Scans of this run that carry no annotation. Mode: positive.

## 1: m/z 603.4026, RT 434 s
abundant [> 25 %] at m/z 89.115, 88.113.

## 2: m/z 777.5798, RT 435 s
abundant [> 25 %] at m/z 636.540, 393.296, 392.292, 386.275, 385.273.
less abundant [5–25 %] at m/z 759.558, 719.576, 509.284, 508.273, 184.072.
low abundance [≤ 5 %] at m/z 635.547, 307.297, 295.322, 185.073.

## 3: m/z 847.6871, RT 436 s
abundant [> 25 %] at m/z 847.683, 760.582, 184.073.
low abundance [≤ 5 %] at m/z 789.615, 746.599.

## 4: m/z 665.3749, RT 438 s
abundant [> 25 %] at m/z 665.371, 623.324, 567.265.
less abundant [5–25 %] at m/z 630.540, 511.199, 485.282, 483.359, 455.128, 361.093, 305.033, 259.071, 241.066, 215.139, 159.081.

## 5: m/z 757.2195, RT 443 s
abundant [> 25 %] at m/z 739.626, 577.573, 184.072.
less abundant [5–25 %] at m/z 746.608, 738.669, 738.611, 726.553, 616.565, 595.581, 576.560, 264.269, 236.237.
low abundance [≤ 5 %] at m/z 746.587, 237.244.

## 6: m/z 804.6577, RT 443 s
abundant [> 25 %] at m/z 746.604.
less abundant [5–25 %] at m/z 184.073.

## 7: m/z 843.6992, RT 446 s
abundant [> 25 %] at m/z 785.651.
less abundant [5–25 %] at m/z 843.703, 184.073.

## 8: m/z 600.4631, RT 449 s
abundant [> 25 %] at m/z 415.254, 133.085.
less abundant [5–25 %] at m/z 583.459, 583.432, 371.222, 177.116, 89.063.
low abundance [≤ 5 %] at m/z 327.201, 219.123.

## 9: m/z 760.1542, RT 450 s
abundant [> 25 %] at m/z 184.073.
less abundant [5–25 %] at m/z 185.076.
low abundance [≤ 5 %] at m/z 742.635.

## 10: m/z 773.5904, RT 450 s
abundant [> 25 %] at m/z 762.598, 184.073.
less abundant [5–25 %] at m/z 725.508, 632.564, 601.514, 185.076.
low abundance [≤ 5 %] at m/z 771.156, 579.536.

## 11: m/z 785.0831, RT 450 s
abundant [> 25 %] at m/z 184.074.
less abundant [5–25 %] at m/z 785.089, 762.599, 726.512, 725.508, 601.512.
low abundance [≤ 5 %] at m/z 767.660, 767.632, 602.521, 579.538, 146.982.

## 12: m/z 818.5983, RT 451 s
abundant [> 25 %] at m/z 818.604.
less abundant [5–25 %] at m/z 760.586, 759.527.
low abundance [≤ 5 %] at m/z 758.495, 656.616, 638.611, 635.539, 613.553, 184.073.

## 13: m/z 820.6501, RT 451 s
abundant [> 25 %] at m/z 762.600.
less abundant [5–25 %] at m/z 184.073.

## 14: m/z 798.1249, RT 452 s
abundant [> 25 %] at m/z 788.614, 785.647, 785.588, 784.579, 762.598, 184.073.
less abundant [5–25 %] at m/z 790.623, 789.618, 774.575, 751.525, 748.560, 725.500, 650.583, 185.076.

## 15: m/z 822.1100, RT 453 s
abundant [> 25 %] at m/z 822.107, 810.594, 764.605, 763.599, 184.072.
less abundant [5–25 %] at m/z 811.648, 811.598, 809.640, 808.633, 788.624, 774.578, 751.518, 650.585, 627.532.

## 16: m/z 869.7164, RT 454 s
abundant [> 25 %] at m/z 811.667.
less abundant [5–25 %] at m/z 869.710, 184.072.
low abundance [≤ 5 %] at m/z 784.583.

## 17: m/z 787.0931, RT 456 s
abundant [> 25 %] at m/z 184.073.
less abundant [5–25 %] at m/z 787.099, 785.586, 784.584, 763.602, 762.604, 185.077.

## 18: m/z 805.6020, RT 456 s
abundant [> 25 %] at m/z 805.591, 747.605, 184.073, 143.154.
less abundant [5–25 %] at m/z 749.536.
low abundance [≤ 5 %] at m/z 788.619, 746.600, 746.554, 746.481, 386.283, 143.118.

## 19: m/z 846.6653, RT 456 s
abundant [> 25 %] at m/z 788.615.
less abundant [5–25 %] at m/z 184.073.

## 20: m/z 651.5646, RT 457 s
abundant [> 25 %] at m/z 651.567.
less abundant [5–25 %] at m/z 534.518, 59.064.
low abundance [≤ 5 %] at m/z 633.611, 552.520, 264.270, 88.108.

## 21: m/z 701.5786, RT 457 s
abundant [> 25 %] at m/z 701.570.
less abundant [5–25 %] at m/z 684.367, 603.542, 603.522, 581.524, 184.080, 184.072, 59.064.
low abundance [≤ 5 %] at m/z 524.478, 379.270.

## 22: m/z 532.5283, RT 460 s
abundant [> 25 %] at m/z 532.530, 515.412, 329.213, 151.097, 143.017.
less abundant [5–25 %] at m/z 333.301.
low abundance [≤ 5 %] at m/z 161.026, 115.021, 89.061.

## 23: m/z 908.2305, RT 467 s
abundant [> 25 %] at m/z 908.233.
less abundant [5–25 %] at m/z 445.123, 429.090, 371.101, 355.070, 341.023, 281.051.
low abundance [≤ 5 %] at m/z 848.597, 821.655, 810.595, 503.096, 297.082, 266.998, 223.059.

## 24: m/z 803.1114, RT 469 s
abundant [> 25 %] at m/z 803.110, 795.635, 784.580.
less abundant [5–25 %] at m/z 796.632, 785.588, 762.570, 751.520, 736.558, 725.510, 638.582, 612.565, 601.510, 413.260, 184.073.

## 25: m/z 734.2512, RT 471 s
abundant [> 25 %] at m/z 616.176.
less abundant [5–25 %] at m/z 734.251, 674.233.
low abundance [≤ 5 %] at m/z 184.073.

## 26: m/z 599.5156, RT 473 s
abundant [> 25 %] at m/z 599.515.
less abundant [5–25 %] at m/z 59.063.
low abundance [≤ 5 %] at m/z 507.569, 297.365.

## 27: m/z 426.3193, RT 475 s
abundant [> 25 %] at m/z 426.319.
less abundant [5–25 %] at m/z 417.316, 264.270, 222.018, 162.946.
low abundance [≤ 5 %] at m/z 409.330, 404.322, 396.772, 307.199, 240.033, 184.071, 180.965, 136.939, 86.099.

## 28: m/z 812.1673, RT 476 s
abundant [> 25 %] at m/z 812.163, 810.646, 809.650, 788.666, 787.668, 184.073.
less abundant [5–25 %] at m/z 777.596, 776.590, 752.581, 751.585, 750.574, 653.591, 652.602, 626.579.

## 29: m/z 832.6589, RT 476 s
abundant [> 25 %] at m/z 832.654.
less abundant [5–25 %] at m/z 774.635.
low abundance [≤ 5 %] at m/z 803.119, 792.553, 773.545, 773.502, 691.599, 649.513, 630.615, 612.610, 472.354, 361.273, 185.075, 184.074.

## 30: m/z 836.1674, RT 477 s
abundant [> 25 %] at m/z 777.593, 776.591, 653.603, 652.598.
less abundant [5–25 %] at m/z 836.166.
low abundance [≤ 5 %] at m/z 834.004.

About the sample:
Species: Homo sapiens
Sample: method: positive mode; clinical group: control (non-SIDS death); material: postmortem serum
Data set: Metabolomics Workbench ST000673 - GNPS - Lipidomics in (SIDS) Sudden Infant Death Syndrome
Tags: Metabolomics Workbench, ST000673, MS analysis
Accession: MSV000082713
